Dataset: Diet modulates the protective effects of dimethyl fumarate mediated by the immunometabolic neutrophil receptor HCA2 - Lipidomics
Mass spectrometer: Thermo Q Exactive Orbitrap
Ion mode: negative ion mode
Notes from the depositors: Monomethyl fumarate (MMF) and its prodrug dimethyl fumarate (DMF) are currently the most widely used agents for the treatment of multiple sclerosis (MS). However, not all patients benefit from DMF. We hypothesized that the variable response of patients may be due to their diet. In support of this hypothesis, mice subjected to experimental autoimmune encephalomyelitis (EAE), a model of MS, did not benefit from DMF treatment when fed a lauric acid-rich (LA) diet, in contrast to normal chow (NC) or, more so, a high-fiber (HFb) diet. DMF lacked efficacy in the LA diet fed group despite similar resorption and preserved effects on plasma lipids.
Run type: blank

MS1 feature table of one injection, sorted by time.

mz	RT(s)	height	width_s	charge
639.858	1339	2.0e4	15	-
733.875	1342	1.7e4	18	-
808.840	1343	1.8e4	16	-
1365.977	1344	2.0e4	15	-
1039.821	1344	1.7e4	32	-
922.796	1349	2.2e4	61	-
1102.794	1349	1.8e4	6	-
933.827	1349	1.8e4	21	-
1472.739	1349	1.8e4	22	-
1353.149	1350	2.3e4	27	-
957.818	1350	2.0e4	18	-
1163.808	1352	2.5e4	34	-
937.839	1352	1.9e4	20	-
1408.214	1353	2.4e4	46	-
1055.056	1353	2.1e4	47	-
1215.805	1353	1.8e4	26	-
1389.209	1354	3.9e4	17	-
1268.054	1354	3.4e4	11	-
854.614	1354	3.4e4	19	1
872.617	1354	3.2e4	54	-
1334.147	1354	3.1e4	107	1
1324.120	1354	2.7e4	34	1
1210.993	1354	2.7e4	50	-
1267.054	1354	2.5e4	53	-
1351.148	1354	2.5e4	52	-
1474.306	1354	2.3e4	18	-
1184.963	1354	2.1e4	19	-
900.649	1354	2.1e4	23	-
1362.178	1356	2.7e4	96	-
1391.214	1356	2.1e4	22	-
1231.790	1357	2.4e4	30	-
974.057	1357	2.0e4	18	-
1005.827	1357	2.0e4	25	-
1166.789	1357	1.8e4	8	-
1106.803	1359	1.8e4	34	-
1473.303	1360	1.8e4	21	-
460.331	1361	2.6e4	206	-
897.835	1361	1.8e4	41	-
1134.797	1362	3.0e4	23	-
692.876	1362	2.0e4	34	-
1069.803	1362	1.9e4	39	-
1238.764	1362	1.8e4	22	-
1033.812	1362	1.8e4	18	-
1326.734	1365	2.6e4	34	-
774.371	1365	1.9e4	18	-
1240.024	1366	3.0e4	49	-
706.427	1366	2.9e4	23	-
1183.962	1366	2.8e4	49	-
882.646	1366	2.6e4	42	-
668.366	1366	2.5e4	22	-
715.460	1366	2.1e4	29	-
650.363	1366	2.0e4	9	-
1380.181	1369	2.6e4	59	-
306.919	1369	2.1e4	62	-
974.816	1369	2.0e4	36	-
1058.770	1371	2.5e4	37	-
500.853	1371	2.4e4	20	-
889.829	1371	2.3e4	26	-
1324.117	1371	2.0e4	37	-
1286.774	1371	2.0e4	13	-
884.815	1371	1.9e4	14	-
780.878	1372	3.7e4	234	-
1124.768	1372	2.4e4	62	-
1085.788	1372	2.0e4	14	-
1120.815	1372	2.0e4	34	-
748.840	1372	2.0e4	17	-
1296.802	1372	2.0e4	21	-
1394.722	1374	2.3e4	43	-
733.875	1374	1.9e4	21	-
876.869	1374	1.8e4	49	-
1028.789	1374	1.8e4	43	-
1168.787	1375	3.1e4	19	-
740.894	1375	2.1e4	88	-
1137.790	1375	1.8e4	10	-
971.832	1377	2.2e4	21	-
672.861	1377	2.2e4	55	-
966.819	1377	2.1e4	48	-
1070.795	1377	1.9e4	13	-
822.502	1379	1.7e4	39	-
1269.054	1381	1.9e4	17	-
1390.209	1382	2.9e4	68	-
1353.753	1382	2.6e4	21	-
844.586	1382	2.1e4	15	-
978.335	1382	1.9e4	13	-
699.480	1383	3.3e4	278	-
1205.779	1383	2.1e4	9	-
1139.808	1385	2.6e4	12	-
702.105	1385	2.3e4	177	-
1073.814	1385	2.2e4	20	-
740.377	1385	1.9e4	22	-
933.827	1385	1.9e4	13	-
1530.363	1386	1.9e4	11	-
1100.798	1387	3.0e4	10	1
922.796	1387	1.9e4	10	-
1007.313	1389	2.1e4	16	-
571.870	1389	1.8e4	67	-
1210.990	1390	4.1e4	14	-
712.890	1390	3.9e4	197	-
694.400	1390	3.1e4	23	-
900.648	1390	2.6e4	15	-
